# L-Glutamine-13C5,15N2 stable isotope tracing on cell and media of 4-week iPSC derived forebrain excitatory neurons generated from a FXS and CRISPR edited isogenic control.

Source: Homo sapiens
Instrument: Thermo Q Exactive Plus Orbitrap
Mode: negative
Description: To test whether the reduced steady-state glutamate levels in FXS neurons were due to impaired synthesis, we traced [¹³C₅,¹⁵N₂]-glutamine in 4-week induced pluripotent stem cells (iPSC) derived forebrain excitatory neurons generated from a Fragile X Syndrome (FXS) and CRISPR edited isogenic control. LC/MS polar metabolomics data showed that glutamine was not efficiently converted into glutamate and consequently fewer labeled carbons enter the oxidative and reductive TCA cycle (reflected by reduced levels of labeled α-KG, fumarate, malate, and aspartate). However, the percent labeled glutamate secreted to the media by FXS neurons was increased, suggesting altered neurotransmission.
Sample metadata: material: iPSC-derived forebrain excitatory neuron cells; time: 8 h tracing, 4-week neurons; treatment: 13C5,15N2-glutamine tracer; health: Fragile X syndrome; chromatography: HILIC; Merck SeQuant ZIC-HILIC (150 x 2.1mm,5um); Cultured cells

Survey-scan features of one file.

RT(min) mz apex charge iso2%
1.80 118.004 3.7e5 - -
1.80 119.035 3.6e5 - -
1.80 100.003 3.5e5 - -
1.80 79.029 3.4e5 - -
1.80 84.019 3.3e5 - -
1.80 116.034 3.3e5 - -
1.80 94.040 3.2e5 - -
1.80 131.043 3.1e5 - -
1.80 141.066 3.1e5 - -
1.80 119.048 3.0e5 - -
1.80 218.068 3.0e5 - -
1.80 187.073 2.9e5 - -
1.80 126.019 2.6e5 - -
1.80 106.043 2.6e5 - -
1.80 135.038 2.6e5 - -
1.80 149.082 2.5e5 - -
1.80 167.057 2.5e5 - -
1.80 124.014 2.5e5 - -
1.80 168.041 2.4e5 - -
1.80 215.105 2.3e5 - -
1.80 121.003 2.2e5 - -
1.80 186.042 2.0e5 - -
1.80 134.054 2.0e5 - -
1.80 206.068 2.0e5 - -
1.80 189.089 1.9e5 - -
1.80 112.998 1.9e5 - -
1.80 107.060 1.8e5 - -
1.80 164.065 1.8e5 - -
1.80 199.081 1.8e5 - -
1.80 160.087 1.8e5 - -
1.80 278.116 1.7e5 - -
1.80 244.120 1.7e5 - -
1.80 201.041 1.7e5 - -
1.80 106.004 1.7e5 - -
1.80 139.014 1.6e5 - -
1.80 178.098 1.6e5 - -
1.80 178.081 1.6e5 - -
1.80 179.093 1.5e5 - -
1.80 227.093 1.4e5 - -
1.80 217.109 1.4e5 - -
1.80 181.072 1.4e5 - -
1.80 204.052 1.4e5 - -
1.80 195.052 1.3e5 - -
1.80 163.025 1.2e5 - -
1.80 96.019 1.1e5 - -
1.80 211.082 1.1e5 - -
1.81 282.111 2.2e5 - -
1.83 180.041 2.1e5 - -
1.83 194.057 1.9e5 - -
1.83 170.996 1.2e5 - -
1.83 256.095 1.2e5 - -
1.83 226.093 1.1e5 - -
1.83 130.050 1.0e5 - -
1.88 134.046 5.4e5 - -
1.88 281.116 1.6e5 - -
1.88 271.095 1.6e5 - -
1.90 225.089 9.5e5 - -
1.90 97.039 9.3e5 - -
1.90 134.071 9.2e5 - -
1.90 214.073 9.2e5 - -
1.90 150.030 9.1e5 - -
1.90 117.020 8.6e5 - -
1.90 201.078 8.0e5 - -
1.90 100.998 6.8e5 - -
1.90 196.062 6.7e5 - -
1.90 191.093 6.5e5 - -
1.90 100.039 6.5e5 - -
1.90 113.034 6.1e5 - -
1.90 140.046 5.6e5 - -
1.90 265.148 5.6e5 - -
1.90 239.105 5.5e5 - -
1.90 73.016 4.9e5 - -
1.90 255.100 4.8e5 - -
1.90 241.084 4.6e5 - -
1.90 94.029 4.6e5 - -
1.90 185.046 4.5e5 - -
1.90 226.073 4.5e5 - -
1.90 135.019 4.5e5 - -
1.90 229.084 4.5e5 - -
1.90 176.057 4.3e5 - -
1.90 227.105 4.2e5 - -
1.90 97.003 4.1e5 - -
1.90 84.027 3.8e5 - -
1.90 242.105 3.8e5 - -
1.90 170.046 3.7e5 - -
1.90 217.073 3.7e5 - -
1.90 218.104 3.4e5 - -
1.90 212.057 3.4e5 - -
1.90 257.116 3.3e5 - -
1.90 154.061 3.2e5 - -
1.90 180.077 3.2e5 - -
1.90 144.019 3.1e5 - -
1.90 252.100 3.0e5 1 -
1.90 207.088 2.9e5 - -
1.90 126.030 2.8e5 - -
1.90 192.077 2.8e5 - -
1.90 269.116 2.8e5 - -
1.90 149.054 2.7e5 - -
1.90 227.068 2.7e5 - -
1.90 93.045 2.6e5 - -
1.90 226.110 2.6e5 - -
1.90 219.088 2.6e5 - -
1.90 178.073 2.5e5 - -
1.90 267.100 2.4e5 - -
1.90 174.041 2.2e5 - -
1.90 164.057 2.2e5 - -
1.90 222.078 2.2e5 - -
1.90 174.030 2.1e5 - -
1.90 182.056 2.1e5 - -
1.90 155.045 2.0e5 - -
1.90 216.052 2.0e5 - -
1.90 137.054 1.9e5 - -
1.90 72.008 1.9e5 - -
1.90 249.089 1.9e5 1 -
1.90 176.093 1.8e5 - -
1.90 127.014 1.8e5 - -
1.90 257.079 1.8e5 - -
1.90 271.132 1.7e5 - -
1.90 259.095 1.7e5 - -
1.90 238.073 1.7e5 - -
1.90 84.044 1.7e5 - -
1.90 245.116 1.6e5 - -
1.90 221.068 1.6e5 - -
1.90 245.079 1.5e5 - -
1.90 260.116 1.4e5 - -
1.90 205.109 1.4e5 - -
1.90 256.121 1.3e5 - -
1.90 247.095 1.2e5 - -
1.90 283.095 1.2e5 - -
1.90 154.025 1.2e5 - -
1.90 166.098 1.2e5 - -
1.90 233.068 1.1e5 - -
1.90 283.132 1.1e5 - -
1.90 284.091 1.1e5 - -
1.90 260.079 1.1e5 - -
1.90 235.083 1.0e5 - -
1.90 224.069 1.0e5 - -
1.90 228.089 6.8e5 - -
1.90 235.074 1.3e5 1 -
1.92 190.073 9.5e5 - -
1.92 183.067 9.3e5 - -
1.92 161.082 9.1e5 - -
1.92 158.046 9.0e5 - -
1.92 200.094 8.7e5 - -
1.92 120.019 8.3e5 - -
1.92 135.055 8.2e5 - -
1.92 204.089 8.0e5 - -
1.92 135.067 7.9e5 - -
1.92 165.077 7.9e5 - -
1.92 212.094 7.7e5 - -
1.92 156.056 7.7e5 - -
1.92 155.035 7.6e5 - -
1.92 191.057 7.2e5 - -
1.92 89.013 7.2e5 - -
1.92 188.057 7.2e5 - -
1.92 174.066 7.1e5 - -
1.92 159.030 7.1e5 - -
1.92 162.078 7.1e5 - -
1.92 147.030 6.9e5 - -
1.92 158.071 6.5e5 - -
1.92 164.082 6.4e5 - -
1.92 169.051 6.1e5 - -
1.92 142.040 5.8e5 - -
1.92 200.057 5.7e5 - -
1.92 178.061 5.6e5 - -
1.92 158.035 5.4e5 - -
1.92 110.043 5.4e5 - -
1.92 230.105 5.3e5 - -
1.92 205.073 5.2e5 - -
1.92 243.100 5.2e5 1 16
1.92 143.035 5.0e5 - -
1.92 237.089 4.9e5 - -
1.92 148.062 4.8e5 - -
1.92 110.024 4.7e5 - -
1.92 162.030 4.7e5 - -
1.92 188.094 4.7e5 - -
1.92 176.046 4.5e5 - -
1.92 115.029 4.3e5 - -
1.92 193.072 4.2e5 - -
1.92 182.047 4.1e5 - -
1.92 203.057 4.0e5 - -
1.92 224.094 3.9e5 - -
1.92 122.071 3.7e5 - -
1.92 223.074 3.7e5 1 -
1.92 201.089 3.5e5 - -
1.92 149.035 3.4e5 - -
1.92 136.014 3.4e5 - -
1.92 117.045 3.4e5 - -
1.92 213.078 3.4e5 - -
1.92 240.089 3.3e5 - -
1.92 197.083 3.3e5 - -
1.92 172.051 3.3e5 - -
1.92 153.030 3.3e5 - -
1.92 251.105 3.3e5 - -
1.92 146.046 3.3e5 - -
1.92 147.055 3.2e5 - -
1.92 232.084 3.2e5 - -
1.92 253.085 3.0e5 - -
1.92 95.060 2.9e5 - -
1.92 189.041 2.9e5 - -
1.92 108.032 2.9e5 - -
1.92 244.084 2.8e5 - -
1.92 220.084 2.8e5 - -
1.92 181.051 2.6e5 - -
1.92 125.071 2.5e5 - -
1.92 187.098 2.5e5 - -
1.92 217.084 2.5e5 - -
1.92 215.068 2.5e5 - -
1.92 137.071 2.4e5 - -
1.92 238.085 2.3e5 - -
1.92 214.110 2.3e5 - -
1.92 170.072 2.3e5 - -
1.92 197.058 2.2e5 - -
1.92 195.067 2.2e5 - -
1.92 141.020 2.1e5 - -
1.92 226.084 2.1e5 - -
1.92 231.100 2.1e5 - -
1.92 264.101 2.1e5 - -
1.92 215.057 2.1e5 - -
1.92 246.100 2.0e5 - -
1.92 152.082 2.0e5 - -
1.92 168.077 1.9e5 - -
1.92 240.100 1.9e5 - -
1.92 192.088 1.8e5 - -
1.92 153.066 1.8e5 - -
1.92 199.098 1.8e5 - -
1.92 270.111 1.7e5 - -
1.92 239.069 1.7e5 - -
1.92 103.029 1.7e5 - -
1.92 241.121 1.7e5 - -
1.92 167.045 1.6e5 - -
1.92 242.068 1.6e5 - -
1.92 208.062 1.5e5 - -
1.92 188.046 1.5e5 - -
1.92 258.100 1.5e5 - -
1.92 254.105 1.5e5 - -
1.92 268.096 1.5e5 - -
1.92 256.084 1.5e5 - -
1.92 250.085 1.5e5 - -
1.92 296.127 1.5e5 1 -
1.92 112.998 1.4e5 - -
1.92 234.100 1.4e5 - -
1.92 231.089 1.4e5 - -
1.92 265.121 1.4e5 - -
1.92 207.052 1.4e5 - -
1.92 228.052 1.4e5 - -
1.92 276.101 1.3e5 1 -
1.92 229.073 1.3e5 - -
1.92 285.111 1.3e5 - -
1.92 263.105 1.2e5 - -
1.92 126.066 1.2e5 - -
1.92 129.029 1.2e5 - -
1.92 273.111 1.2e5 - -
1.92 162.041 1.1e5 - -
1.92 243.064 1.1e5 - -
1.92 148.014 1.1e5 - -
1.92 252.089 1.0e5 - -
1.92 265.085 1.0e5 1 -
1.95 165.040 6.3e5 - -
1.95 239.060 5.0e5 1 -
1.95 266.116 1.9e5 - -
1.95 294.111 1.8e5 - -
1.95 254.116 1.3e5 - -
1.95 280.132 1.1e5 - -
1.95 313.079 2.4e5 - -
1.97 121.028 3.3e5 - -
1.97 223.028 3.0e5 - -
1.98 447.135 4.5e5 1 -
2.00 130.086 7.8e5 - -
2.00 252.074 1.8e5 - -
2.00 100.984 1.3e5 - -
2.00 170.996 1.2e5 - -
2.02 236.096 3.3e5 1 -
2.02 241.084 3.2e5 - -
2.02 374.245 2.7e5 - -
2.02 253.084 2.0e5 - -
2.02 122.975 1.1e5 - -
2.02 174.086 1.0e5 - -
2.07 199.170 4.8e5 1 -
2.07 269.140 3.1e5 1 -
2.07 213.186 1.3e5 - -
2.07 157.086 1.2e5 - -
2.07 265.109 1.2e5 - -
2.07 289.145 1.1e5 - -
2.07 154.086 1.0e5 - -
2.09 185.154 1.7e5 - -
2.09 387.100 1.2e5 1 -
2.12 171.138 4.7e5 - -
2.12 121.028 3.4e5 - -
2.12 428.114 2.4e5 1 -
2.12 211.134 2.2e5 - -
2.12 209.154 1.4e5 - -
2.12 95.979 1.3e5 - -
2.12 253.145 3.0e5 - -
2.14 72.992 1.4e5 - -
2.14 271.095 1.1e5 - -
2.14 236.078 1.0e5 - -
2.16 117.020 7.7e5 - -
2.16 134.046 5.4e5 - -
2.16 237.089 4.0e5 - -
2.16 76.987 3.7e5 - -
2.16 187.073 3.1e5 - -
2.16 226.073 2.9e5 - -
2.16 242.105 2.7e5 - -
2.16 229.084 2.7e5 - -
2.16 212.057 2.5e5 - -
2.16 232.084 2.3e5 - -
2.16 106.043 2.2e5 - -
2.16 269.116 2.1e5 - -
2.16 174.041 2.1e5 - -
2.16 135.038 2.0e5 - -
2.16 187.098 2.0e5 - -
2.16 152.082 1.8e5 - -
2.16 220.084 1.7e5 - -
2.16 109.003 1.7e5 - -
2.16 227.068 1.7e5 - -
2.16 222.078 1.6e5 - -
2.16 226.110 1.6e5 - -
2.16 215.105 1.6e5 - -
2.16 74.005 1.5e5 - -
2.16 249.089 1.5e5 - -
2.16 240.100 1.5e5 - -
2.16 121.003 1.5e5 - -
2.16 199.081 1.4e5 - -
2.16 175.098 1.4e5 - -
2.16 181.051 1.4e5 - -
2.16 168.077 1.3e5 - -
2.16 254.116 1.3e5 - -
2.16 160.070 1.3e5 - -
2.16 139.061 1.2e5 - -
2.16 180.041 1.2e5 - -
2.16 163.070 1.2e5 - -
2.16 259.095 1.2e5 - -
2.16 285.111 1.2e5 - -
2.16 123.038 1.2e5 - -
2.16 179.093 1.1e5 - -
2.16 134.059 1.1e5 - -
2.16 120.032 1.1e5 - -
2.16 270.111 1.1e5 - -
2.16 294.111 1.1e5 - -
2.16 280.096 1.1e5 - -
2.16 139.014 1.1e5 - -
2.16 190.081 1.0e5 - -
2.16 245.116 1.0e5 - -
2.19 699.218 3.8e5 1 -
2.19 149.082 2.2e5 - -
2.19 164.071 1.5e5 - -
2.19 119.048 1.5e5 - -
2.19 333.113 1.4e5 - -
2.19 217.109 1.2e5 - -
2.19 281.116 1.0e5 - -
2.19 417.074 2.8e5 - -
2.21 117.033 4.9e5 - -
2.21 121.028 3.8e5 - -
2.21 171.059 3.0e5 - -
2.21 355.074 2.8e5 1 -
2.21 158.060 2.0e5 - -
2.21 193.048 1.9e5 - -
2.21 253.084 1.6e5 - -
2.21 158.081 1.3e5 - -
2.21 383.092 1.2e5 - -
2.21 221.082 1.1e5 - -
2.22 689.173 3.7e5 1 14
2.23 114.037 3.1e5 - -
2.23 396.088 1.6e5 1 -
2.24 277.018 4.0e5 1 3
2.26 143.107 8.5e5 1 -
2.26 225.089 7.6e5 1 -
2.26 117.020 6.7e5 - -
2.26 228.089 5.6e5 1 -
2.26 237.089 4.6e5 - -
2.26 243.100 4.1e5 - -
2.26 230.105 3.7e5 - -
2.26 241.084 3.6e5 - -
2.26 255.100 3.6e5 - -
2.26 239.105 3.6e5 - -
2.26 224.094 2.8e5 - -
2.26 226.073 2.8e5 - -
2.26 227.105 2.8e5 - -
2.26 223.073 2.7e5 - -
2.26 252.100 2.6e5 - -
2.26 251.105 2.6e5 - -
2.26 240.089 2.5e5 - -
2.26 264.101 2.5e5 - -
2.26 253.084 2.2e5 - -
2.26 230.068 2.1e5 - -
2.26 267.100 2.0e5 - -
2.26 222.078 2.0e5 - -
2.26 178.073 2.0e5 - -
2.26 266.116 1.9e5 - -
2.26 282.111 1.8e5 - -
2.26 253.121 1.8e5 - -
2.26 231.100 1.7e5 - -
2.26 246.100 1.7e5 - -
2.26 178.081 1.6e5 - -
2.26 278.116 1.6e5 - -
2.26 220.084 1.6e5 - -
2.26 197.058 1.5e5 - -
2.26 192.058 1.5e5 - -
2.26 148.070 1.5e5 - -
